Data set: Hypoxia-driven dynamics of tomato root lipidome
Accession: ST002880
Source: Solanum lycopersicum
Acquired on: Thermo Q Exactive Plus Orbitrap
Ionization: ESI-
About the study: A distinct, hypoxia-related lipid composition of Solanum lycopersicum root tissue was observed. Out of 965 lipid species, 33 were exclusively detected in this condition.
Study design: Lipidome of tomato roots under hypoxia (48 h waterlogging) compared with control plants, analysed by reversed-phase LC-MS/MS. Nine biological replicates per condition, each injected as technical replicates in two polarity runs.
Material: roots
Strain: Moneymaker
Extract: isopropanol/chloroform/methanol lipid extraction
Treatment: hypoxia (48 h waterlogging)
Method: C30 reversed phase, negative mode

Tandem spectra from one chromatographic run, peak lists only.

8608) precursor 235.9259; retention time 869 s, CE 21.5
53.0045 8
54.0073 9
66.9711 9
87.9236 9
91.9297 15
103.9185 21
107.9242 10
174.0084 20
176.0243 68
178.0403 100

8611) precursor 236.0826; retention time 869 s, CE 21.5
86.0889 9
91.9301 18
103.9188 18
107.9245 16
145.9300 10
174.0085 19
176.0245 93
178.0402 100
236.0843 17

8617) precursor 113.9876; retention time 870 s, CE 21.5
68.9943 100
69.9977 88
71.9244 5
97.9300 14
102.0222 4
113.9877 11

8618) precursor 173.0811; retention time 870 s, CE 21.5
59.0123 6
99.9244 6
111.0802 63
115.9195 5
116.9275 8
127.1113 4
129.0905 5
173.0810 100

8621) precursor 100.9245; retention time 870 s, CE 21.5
99.9244 31
100.9246 32
100.9322 100
101.0234 1

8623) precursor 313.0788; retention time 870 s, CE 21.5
75.0073 100
91.0207 76
233.8569 6
255.2323 11
310.9453 6

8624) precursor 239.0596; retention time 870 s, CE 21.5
70.9343 49
154.0626 11
186.2298 8
195.1382 68
223.0280 100

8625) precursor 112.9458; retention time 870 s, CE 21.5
68.9943 100

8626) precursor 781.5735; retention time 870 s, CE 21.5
79.0686 3
219.0748 8
241.2171 31
288.2931 100
400.2912 4
510.2866 7
515.3322 4
735.5250 4
781.5737 92

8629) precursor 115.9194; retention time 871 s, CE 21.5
99.9244 12
115.9194 100

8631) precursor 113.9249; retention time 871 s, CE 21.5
68.9942 59
69.9976 47
70.0283 2
87.0621 3
97.9298 15
113.9249 100

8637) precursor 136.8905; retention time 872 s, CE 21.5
93.0331 31
93.0447 5
136.8905 100

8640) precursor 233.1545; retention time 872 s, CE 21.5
72.0008 1
218.1702 1
233.1542 100

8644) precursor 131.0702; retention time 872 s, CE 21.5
85.0645 31
87.0437 98
99.9243 34
113.9251 100
131.0695 77

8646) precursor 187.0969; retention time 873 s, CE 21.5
59.0122 3
92.0820 2
99.9242 2
125.0959 47
126.0993 2
142.8971 6
143.1070 2
143.8977 10
158.8923 12
159.8929 13
169.0863 3
187.0969 100

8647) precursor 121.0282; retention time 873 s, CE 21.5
70.0697 3
70.8895 16
94.0282 7
121.0282 100

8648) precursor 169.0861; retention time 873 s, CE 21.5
71.0486 6
125.0597 9
125.0959 100
169.0860 37

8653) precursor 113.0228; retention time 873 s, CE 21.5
68.9943 100

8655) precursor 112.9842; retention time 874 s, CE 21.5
68.9943 100
112.9843 10

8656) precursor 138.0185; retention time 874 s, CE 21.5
108.0208 6
128.1194 4
138.0185 100

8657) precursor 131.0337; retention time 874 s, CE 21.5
59.0122 14
70.8912 25
70.8955 65
85.0644 56
87.0439 100
99.9242 21
108.8818 16
113.9247 89
131.0336 38

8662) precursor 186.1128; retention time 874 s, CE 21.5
59.0125 3
64.9613 3
75.9255 2
80.8947 2
125.0959 62
142.0930 4
142.8971 10
158.8919 14
186.1127 100

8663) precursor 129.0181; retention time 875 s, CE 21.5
78.8857 23
85.0280 100
88.9681 22
129.0175 55

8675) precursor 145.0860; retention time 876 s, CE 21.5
83.0489 6
99.0800 4
100.9322 33
101.0594 7
115.9194 100
116.9194 11
116.9271 4
145.0861 6

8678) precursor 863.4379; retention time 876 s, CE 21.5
214.0473 6
270.9670 15
288.9764 5
441.1378 4
452.2795 8
508.1910 5
509.1974 14
511.2127 39
527.2031 20
535.2112 15
554.2038 5
555.2018 100
579.2040 41
771.4283 63

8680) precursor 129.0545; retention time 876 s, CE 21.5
69.9339 100
80.8794 8
85.0280 38
99.9244 14
101.0228 14
110.9446 8
129.0547 16

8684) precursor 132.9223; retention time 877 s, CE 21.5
100.9321 6
115.9194 100
116.9196 5
132.9222 20

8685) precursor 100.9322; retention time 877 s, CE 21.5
71.0887 5
100.9322 100

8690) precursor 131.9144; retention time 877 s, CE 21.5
71.1975 8
71.2017 8
99.9242 5
100.9324 8
115.9194 100

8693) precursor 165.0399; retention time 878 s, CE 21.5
59.9934 3
60.8891 4
70.0703 40
74.9895 6
92.9995 4
121.0281 17
149.0085 100
150.0074 4
165.0398 73

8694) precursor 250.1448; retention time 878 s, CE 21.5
103.9188 4
134.9859 4
142.0419 2
154.8251 2
250.1447 100

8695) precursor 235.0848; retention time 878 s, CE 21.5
67.9314 20
84.8807 24
90.9321 67
145.0158 100
146.9587 73

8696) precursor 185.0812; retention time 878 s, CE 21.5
51.9707 8
69.8853 52
69.8897 43
123.0799 10
125.0955 22
140.8985 54
141.0910 100
156.8938 74
175.8926 9
185.0812 85

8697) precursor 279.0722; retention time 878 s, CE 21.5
71.0001 79
71.0043 56
111.0753 21
129.0183 100

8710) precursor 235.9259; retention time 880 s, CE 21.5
66.9185 10
91.9299 28
103.9187 21
107.9251 11
176.0249 69
177.0349 9
178.0400 100
190.9266 11
199.9683 10

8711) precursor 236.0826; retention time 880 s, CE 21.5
71.1032 7
91.9300 18
103.9187 18
145.9289 9
174.0081 15
176.0246 68
178.0402 100
178.1459 7
181.8591 7
236.0838 13

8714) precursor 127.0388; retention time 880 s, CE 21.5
59.2600 13
70.4333 13
70.4630 100
73.8356 15
83.0486 32
90.1553 11
127.0384 22

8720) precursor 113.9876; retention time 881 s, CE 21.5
68.9943 100
69.9976 80
97.9300 13
113.9875 19

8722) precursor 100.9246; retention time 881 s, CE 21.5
57.0331 4
100.9246 100

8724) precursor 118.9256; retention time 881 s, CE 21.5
100.9245 13
118.9233 100

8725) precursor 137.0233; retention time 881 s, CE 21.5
93.0333 86
93.0444 21
110.1423 16
137.0234 100

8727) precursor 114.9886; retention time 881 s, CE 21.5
68.9943 52
71.0487 7
97.9300 10
99.9244 100
107.0388 5
114.9889 7

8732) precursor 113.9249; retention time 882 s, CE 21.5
68.9942 100
69.9976 97
97.9296 8
113.9249 76

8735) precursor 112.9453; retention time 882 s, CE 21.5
68.9943 100

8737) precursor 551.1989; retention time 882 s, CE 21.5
68.9943 12
112.9843 100
169.9144 5
309.9033 4
469.7713 5

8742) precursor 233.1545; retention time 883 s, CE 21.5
83.0488 1
159.0651 1
188.9409 1
233.1542 100

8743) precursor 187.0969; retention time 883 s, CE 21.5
59.0125 2
125.0959 52
126.0995 3
142.8969 3
143.0704 2
143.8976 7
158.8922 8
159.8933 9
187.0969 100

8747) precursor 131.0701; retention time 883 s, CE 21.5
60.9620 13
70.9761 14
85.0643 57
87.0437 100
99.9243 34
113.0228 21
113.9250 74
131.0705 79

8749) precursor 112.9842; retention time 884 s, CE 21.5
68.9943 100
112.9842 10

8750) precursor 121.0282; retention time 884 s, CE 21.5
70.8877 5
70.8919 11
94.0285 5
114.0447 2
121.0282 100

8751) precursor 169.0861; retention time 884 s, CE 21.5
71.0488 10
83.0488 6
97.0645 6
103.9329 3
123.0800 5
125.0598 7
125.0960 100
169.0863 37

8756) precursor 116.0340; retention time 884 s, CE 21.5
73.0279 6
99.9244 100
100.9247 4

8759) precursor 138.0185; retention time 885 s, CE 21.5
61.4444 3
70.6135 25
75.5943 3
97.2674 3
97.6284 3
108.0201 7
121.8283 3
138.0185 100

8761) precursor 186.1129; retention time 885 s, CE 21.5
70.8933 7
70.8973 8
125.0960 58
142.8970 5
158.8921 10
186.1128 100

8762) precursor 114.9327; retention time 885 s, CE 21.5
68.9942 49
71.0489 4
97.9298 18
98.0234 5
99.9243 65
114.9328 100

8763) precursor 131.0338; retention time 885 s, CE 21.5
64.0537 12
85.0165 13
85.0645 27
87.0437 100
99.9241 26
113.9249 78
131.0334 61

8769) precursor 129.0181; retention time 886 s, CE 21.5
84.9834 31
85.0279 100
97.9970 22
101.0227 42
129.0178 54

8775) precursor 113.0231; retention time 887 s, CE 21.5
68.9943 100

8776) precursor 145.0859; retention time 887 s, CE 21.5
83.0487 16
99.0801 8
99.9243 6
100.9322 39
101.0594 16
101.9323 6
115.9194 100
116.9195 9
116.9270 5
145.0860 11

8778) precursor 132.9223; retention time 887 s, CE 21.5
100.9322 5
115.9194 100
116.9192 4
132.9222 19

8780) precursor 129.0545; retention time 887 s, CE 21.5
84.9835 51
85.0280 100
89.0229 34
99.9242 42
101.0228 59
129.0543 53

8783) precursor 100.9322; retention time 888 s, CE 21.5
57.0330 2
100.9322 100

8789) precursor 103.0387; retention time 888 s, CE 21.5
57.0331 100
59.0123 12
59.0487 17
70.0712 82
103.0389 48

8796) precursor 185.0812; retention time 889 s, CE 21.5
83.8734 8
97.0652 9
123.0799 14
125.0958 24
140.8988 26
141.0911 100
156.8935 51
174.9973 8
185.0814 62

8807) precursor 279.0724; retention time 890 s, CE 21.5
65.9170 34
101.9161 29
129.0178 100
141.0277 33
145.9904 31
155.8463 31

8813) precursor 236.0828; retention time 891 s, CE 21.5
52.9308 8
91.9302 12
103.9188 25
107.9247 16
109.9250 8
131.8418 9
174.0087 29
176.0240 63
178.0399 100
190.9279 10
236.0822 27

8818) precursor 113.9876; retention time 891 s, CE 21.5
68.9943 100
69.9976 93
97.9300 7
113.9879 18

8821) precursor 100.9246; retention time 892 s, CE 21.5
57.0329 3
100.9246 100

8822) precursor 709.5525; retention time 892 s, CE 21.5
241.2172 47
288.2928 100
438.2615 6
709.5520 56

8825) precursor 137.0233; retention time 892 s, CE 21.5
66.9862 12
93.0332 81
98.1219 14
137.0232 100

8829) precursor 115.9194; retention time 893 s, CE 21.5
99.9243 12
115.9194 100

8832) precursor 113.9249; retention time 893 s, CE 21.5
68.9942 100
69.9976 91
97.9298 11
113.9249 91

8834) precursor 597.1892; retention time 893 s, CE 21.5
100.9322 19
112.9842 13
115.9194 46
158.9744 100
159.1280 6

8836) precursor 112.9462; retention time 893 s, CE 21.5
68.9943 100

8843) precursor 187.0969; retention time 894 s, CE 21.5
59.0124 2
93.0177 1
99.9244 3
125.0959 46
126.0995 2
142.8971 5
143.0698 2
143.8978 8
155.1105 2
158.8923 6
159.8929 12
187.0970 100

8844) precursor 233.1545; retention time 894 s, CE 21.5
66.8942 1
188.9423 2
233.1542 100

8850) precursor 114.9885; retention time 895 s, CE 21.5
68.9943 34
97.9298 14
99.9243 100

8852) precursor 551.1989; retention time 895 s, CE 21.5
51.9904 5
112.9842 100
235.1963 6
251.1050 6
341.6829 7
401.3949 6
421.2045 7

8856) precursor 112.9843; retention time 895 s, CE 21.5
68.9943 100
112.9843 10

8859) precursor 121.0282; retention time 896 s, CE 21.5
70.5291 15
94.0283 4
117.3795 3
121.0282 100

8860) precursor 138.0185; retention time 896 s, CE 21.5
70.8894 15
94.0284 4
108.0203 10
138.0186 100

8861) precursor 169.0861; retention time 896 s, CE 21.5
71.0123 4
71.0487 11
97.0645 6
125.0597 7
125.0958 100
126.0992 5
131.9971 4
159.9514 5
162.9950 4
169.0860 49

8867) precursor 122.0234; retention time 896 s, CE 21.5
94.0285 41
122.0235 100

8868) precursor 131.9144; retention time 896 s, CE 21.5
70.6847 4
70.6889 10
99.9243 8
100.9322 6
115.9194 100

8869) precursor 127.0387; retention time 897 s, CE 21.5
60.7466 17
70.8738 100
83.0488 46
96.7892 16
98.2400 13
127.0386 32

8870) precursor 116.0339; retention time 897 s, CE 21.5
73.0279 5
98.0232 4
99.9243 100

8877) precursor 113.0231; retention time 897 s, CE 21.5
68.9943 100

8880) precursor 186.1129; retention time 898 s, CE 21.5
83.0711 3
83.9950 2
88.8916 2
125.0959 58
142.0940 3
142.8970 9
158.8922 14
186.1128 100

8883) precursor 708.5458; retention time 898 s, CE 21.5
241.2172 39
287.2865 100
288.2924 26
438.2643 11
708.5451 43

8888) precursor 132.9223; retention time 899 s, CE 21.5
100.9322 6
115.9194 100
116.9199 4
132.9223 21

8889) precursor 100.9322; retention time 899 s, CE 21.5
99.9244 32
100.9246 32
100.9322 100
100.9639 1
101.0226 1
